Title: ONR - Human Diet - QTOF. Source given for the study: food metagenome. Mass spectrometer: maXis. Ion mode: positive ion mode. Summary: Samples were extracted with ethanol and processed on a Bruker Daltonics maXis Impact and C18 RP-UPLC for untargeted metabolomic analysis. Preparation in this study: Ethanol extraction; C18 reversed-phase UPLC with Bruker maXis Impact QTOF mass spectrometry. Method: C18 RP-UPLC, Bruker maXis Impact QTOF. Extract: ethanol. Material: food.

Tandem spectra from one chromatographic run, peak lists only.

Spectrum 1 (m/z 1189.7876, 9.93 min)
mass=146.9814;height=144 / mass=184.0734;height=47 / mass=595.4728;height=52 / mass=617.4546;height=279 / mass=618.4590;height=101 / mass=741.4473;height=312 / mass=742.4519;height=141 / mass=800.5211;height=1000 / mass=801.5244;height=453 / mass=802.5286;height=127

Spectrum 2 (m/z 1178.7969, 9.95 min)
mass=146.9812;height=83 / mass=184.0729;height=1000 / mass=185.0764;height=58 / mass=617.4550;height=151 / mass=618.4583;height=64 / mass=741.4475;height=177 / mass=742.4506;height=74 / mass=778.5388;height=365 / mass=779.5419;height=172 / mass=780.5432;height=45 / mass=800.5200;height=531 / mass=801.5247;height=237 / mass=802.5286;height=64

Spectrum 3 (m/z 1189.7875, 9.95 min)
mass=146.9812;height=152 / mass=184.0734;height=52 / mass=595.4722;height=52 / mass=617.4546;height=274 / mass=618.4582;height=102 / mass=741.4478;height=323 / mass=742.4515;height=119 / mass=800.5203;height=1000 / mass=801.5239;height=452 / mass=802.5278;height=119

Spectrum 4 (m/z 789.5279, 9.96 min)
mass=146.9814;height=114 / mass=184.0729;height=1000 / mass=185.0763;height=65 / mass=617.4533;height=106 / mass=618.4606;height=53 / mass=741.4473;height=72 / mass=778.5375;height=72

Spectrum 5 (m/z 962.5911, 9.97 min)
mass=184.0728;height=16 / mass=347.1003;height=11 / mass=681.3433;height=94 / mass=682.3451;height=40 / mass=683.3604;height=46 / mass=684.3638;height=23 / mass=799.5327;height=15 / mass=800.5320;height=15 / mass=960.5860;height=11 / mass=962.5895;height=1000

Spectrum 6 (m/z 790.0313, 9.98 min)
mass=146.9812;height=100 / mass=184.0730;height=1000 / mass=185.0763;height=62 / mass=617.4551;height=102 / mass=618.4567;height=44 / mass=741.4479;height=81 / mass=778.5385;height=80 / mass=779.5413;height=42

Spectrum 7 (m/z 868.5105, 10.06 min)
mass=146.9814;height=302 / mass=184.0719;height=331 / mass=283.0214;height=82 / mass=500.3141;height=86 / mass=595.4745;height=159 / mass=597.4853;height=186 / mass=598.4915;height=60 / mass=609.4528;height=109 / mass=611.4739;height=57 / mass=617.4548;height=571 / mass=618.4577;height=225 / mass=741.4484;height=441 / mass=742.4500;height=145 / mass=743.4514;height=60 / mass=800.5198;height=1000 / mass=801.5217;height=549 / mass=802.5246;height=161 / mass=865.5692;height=82

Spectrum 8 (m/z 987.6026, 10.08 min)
mass=146.9801;height=14 / mass=184.0723;height=22 / mass=617.4582;height=17 / mass=618.4514;height=7 / mass=681.3452;height=44 / mass=682.3387;height=23 / mass=709.3765;height=20 / mass=710.3953;height=17 / mass=741.4448;height=26 / mass=742.4594;height=11 / mass=800.5235;height=61 / mass=801.5246;height=16 / mass=825.5576;height=14 / mass=987.6025;height=1000

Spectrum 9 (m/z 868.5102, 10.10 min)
mass=86.0973;height=82 / mass=146.9811;height=325 / mass=184.0722;height=180 / mass=595.4752;height=110 / mass=597.4866;height=165 / mass=598.4817;height=74 / mass=609.4441;height=90 / mass=611.4611;height=52 / mass=617.4536;height=462 / mass=618.4573;height=202 / mass=690.6023;height=59 / mass=741.4437;height=519 / mass=742.4526;height=221 / mass=800.5195;height=1000 / mass=801.5206;height=482 / mass=802.5318;height=180 / mass=865.5676;height=113 / mass=866.5620;height=108

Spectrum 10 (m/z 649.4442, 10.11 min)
mass=184.0728;height=20 / mass=315.1926;height=405 / mass=316.1957;height=96 / mass=335.2588;height=47 / mass=371.2184;height=131 / mass=372.2243;height=32 / mass=649.4439;height=1000

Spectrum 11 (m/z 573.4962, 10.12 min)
mass=137.0566;height=12 / mass=181.0836;height=13 / mass=197.0756;height=10 / mass=261.1437;height=21 / mass=317.1740;height=28 / mass=570.3742;height=16 / mass=571.2824;height=16 / mass=571.3563;height=15 / mass=571.4283;height=24 / mass=571.4641;height=22 / mass=573.4955;height=1000

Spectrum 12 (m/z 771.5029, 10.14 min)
mass=184.0728;height=1000 / mass=493.2761;height=57 / mass=519.2943;height=51 / mass=771.5023;height=555

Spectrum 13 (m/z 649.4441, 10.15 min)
mass=184.0733;height=130 / mass=315.1917;height=284 / mass=316.1950;height=47 / mass=335.2627;height=54 / mass=371.2193;height=124 / mass=391.2502;height=38 / mass=646.4720;height=129 / mass=647.3289;height=32 / mass=647.4869;height=252 / mass=649.4453;height=1000

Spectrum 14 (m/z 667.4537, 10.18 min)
mass=184.0728;height=813 / mass=185.0759;height=53 / mass=283.2654;height=63 / mass=311.2951;height=145 / mass=315.1960;height=53 / mass=331.1870;height=189 / mass=332.1905;height=48 / mass=333.2039;height=169 / mass=334.2089;height=55 / mass=337.2733;height=49 / mass=387.2177;height=106 / mass=388.2146;height=59 / mass=389.2274;height=50 / mass=541.3466;height=49 / mass=649.4429;height=106 / mass=650.4493;height=47 / mass=664.4843;height=49 / mass=667.4537;height=1000

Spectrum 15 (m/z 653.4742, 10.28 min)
mass=184.0738;height=44 / mass=317.2080;height=233 / mass=318.2121;height=44 / mass=335.2605;height=25 / mass=337.2733;height=47 / mass=373.2347;height=126 / mass=374.2423;height=24 / mass=651.4587;height=456 / mass=653.4742;height=1000

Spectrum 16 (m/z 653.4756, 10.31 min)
mass=184.0730;height=50 / mass=317.2086;height=356 / mass=318.2134;height=61 / mass=335.2576;height=45 / mass=373.2343;height=126 / mass=651.4595;height=1000 / mass=653.4724;height=384

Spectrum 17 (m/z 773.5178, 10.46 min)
mass=184.0728;height=1000 / mass=495.2918;height=61 / mass=773.5170;height=457

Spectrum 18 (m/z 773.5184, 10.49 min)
mass=184.0728;height=1000 / mass=773.5177;height=194

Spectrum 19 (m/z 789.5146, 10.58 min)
mass=146.9806;height=46 / mass=184.0731;height=1000 / mass=185.0782;height=60 / mass=261.2191;height=44 / mass=317.2543;height=44 / mass=335.2526;height=55 / mass=367.1706;height=41 / mass=373.2763;height=119 / mass=375.2581;height=73 / mass=573.4855;height=42 / mass=605.4577;height=57 / mass=653.5189;height=171 / mass=654.5146;height=48 / mass=729.4492;height=70 / mass=786.4944;height=66 / mass=786.5605;height=62 / mass=787.5413;height=65 / mass=789.5111;height=804

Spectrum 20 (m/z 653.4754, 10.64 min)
mass=123.0411;height=22 / mass=133.1030;height=23 / mass=184.0710;height=33 / mass=197.0764;height=24 / mass=209.0764;height=17 / mass=237.1087;height=30 / mass=317.2091;height=255 / mass=318.2092;height=40 / mass=319.2233;height=30 / mass=337.2697;height=25 / mass=339.2904;height=45 / mass=373.2364;height=135 / mass=374.2386;height=37 / mass=375.2522;height=24 / mass=651.3438;height=23 / mass=651.4466;height=36 / mass=651.5645;height=21 / mass=653.4765;height=1000

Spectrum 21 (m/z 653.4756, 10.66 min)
mass=123.0405;height=32 / mass=184.0742;height=36 / mass=221.1161;height=23 / mass=237.1104;height=23 / mass=295.1168;height=26 / mass=315.1977;height=29 / mass=317.2084;height=264 / mass=318.2113;height=38 / mass=319.2226;height=43 / mass=337.2770;height=27 / mass=339.2884;height=21 / mass=371.2186;height=32 / mass=373.2393;height=52 / mass=374.2331;height=20 / mass=650.4371;height=21 / mass=651.3819;height=23 / mass=651.4521;height=24 / mass=653.4750;height=1000

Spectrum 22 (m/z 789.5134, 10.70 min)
mass=184.0729;height=176 / mass=261.2193;height=16 / mass=335.2557;height=27 / mass=351.2891;height=17 / mass=491.2640;height=25 / mass=505.2729;height=18 / mass=511.2864;height=90 / mass=512.2881;height=32 / mass=533.2712;height=114 / mass=534.2795;height=32 / mass=537.3403;height=15 / mass=611.5046;height=16 / mass=613.4848;height=59 / mass=614.4874;height=24 / mass=627.5333;height=14 / mass=786.5637;height=24 / mass=787.5297;height=276 / mass=789.5125;height=1000

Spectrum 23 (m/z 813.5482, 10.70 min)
mass=86.0952;height=6 / mass=184.0727;height=100 / mass=323.1984;height=8 / mass=335.2584;height=16 / mass=519.2916;height=142 / mass=520.2932;height=33 / mass=533.2745;height=21 / mass=535.3241;height=69 / mass=536.3306;height=24 / mass=555.2476;height=17 / mass=556.2534;height=7 / mass=573.4865;height=8 / mass=599.4866;height=8 / mass=600.5086;height=8 / mass=639.4961;height=8 / mass=754.5417;height=10 / mass=811.4971;height=94 / mass=813.5499;height=1000

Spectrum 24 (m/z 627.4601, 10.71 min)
mass=133.0995;height=15 / mass=149.1325;height=15 / mass=313.2753;height=36 / mass=315.1928;height=257 / mass=316.1975;height=58 / mass=335.2599;height=14 / mass=351.2895;height=31 / mass=371.2196;height=144 / mass=372.2247;height=23 / mass=415.9749;height=15 / mass=542.0115;height=57 / mass=560.0219;height=18 / mass=611.5027;height=20 / mass=624.0344;height=276 / mass=625.0322;height=41 / mass=625.3088;height=16 / mass=625.3925;height=16 / mass=627.4592;height=1000

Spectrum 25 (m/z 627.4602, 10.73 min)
mass=313.2733;height=51 / mass=315.1921;height=344 / mass=316.1963;height=64 / mass=371.2189;height=163 / mass=372.2246;height=53 / mass=542.0142;height=16 / mass=624.0341;height=168 / mass=625.0395;height=39 / mass=625.3903;height=14 / mass=627.4592;height=1000

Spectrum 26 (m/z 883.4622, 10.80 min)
mass=95.0866;height=15 / mass=217.1039;height=21 / mass=223.0884;height=16 / mass=240.2377;height=22 / mass=323.1938;height=23 / mass=453.3321;height=24 / mass=500.2817;height=17 / mass=575.5015;height=56 / mass=576.5049;height=136 / mass=577.5105;height=62 / mass=605.2375;height=166 / mass=606.2505;height=54 / mass=607.2374;height=25 / mass=879.6284;height=55 / mass=880.6304;height=28 / mass=881.5671;height=18 / mass=881.6732;height=22 / mass=883.4609;height=1000

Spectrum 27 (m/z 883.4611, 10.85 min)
mass=139.0760;height=53 / mass=217.1069;height=73 / mass=575.5062;height=63 / mass=576.5060;height=287 / mass=577.5095;height=158 / mass=605.2297;height=199 / mass=606.2452;height=57 / mass=614.4795;height=52 / mass=736.4788;height=89 / mass=737.4916;height=55 / mass=880.6201;height=72 / mass=881.5934;height=64 / mass=883.4615;height=1000

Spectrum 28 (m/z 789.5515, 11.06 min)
mass=184.0728;height=1000 / mass=185.0758;height=82 / mass=508.2031;height=174 / mass=509.2113;height=54 / mass=511.3220;height=58 / mass=519.2945;height=40 / mass=619.4702;height=51 / mass=786.5654;height=48 / mass=787.5921;height=69 / mass=789.5471;height=567

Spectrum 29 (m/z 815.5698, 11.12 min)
mass=165.0514;height=42 / mass=167.0541;height=42 / mass=184.0728;height=1000 / mass=186.0746;height=45 / mass=221.0789;height=53 / mass=268.0005;height=41 / mass=299.0679;height=46 / mass=355.0694;height=80 / mass=427.1971;height=45 / mass=573.4890;height=59 / mass=574.4872;height=54 / mass=599.5153;height=57 / mass=796.5690;height=72 / mass=813.5375;height=45 / mass=813.5822;height=107 / mass=815.5607;height=408

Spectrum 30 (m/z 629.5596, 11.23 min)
mass=183.0617;height=31 / mass=209.0756;height=31 / mass=237.1082;height=25 / mass=319.2192;height=53 / mass=325.1701;height=28 / mass=351.1781;height=34 / mass=369.1983;height=26 / mass=585.5357;height=81 / mass=626.3680;height=26 / mass=626.4070;height=26 / mass=627.3362;height=39 / mass=627.5359;height=78 / mass=629.5575;height=1000
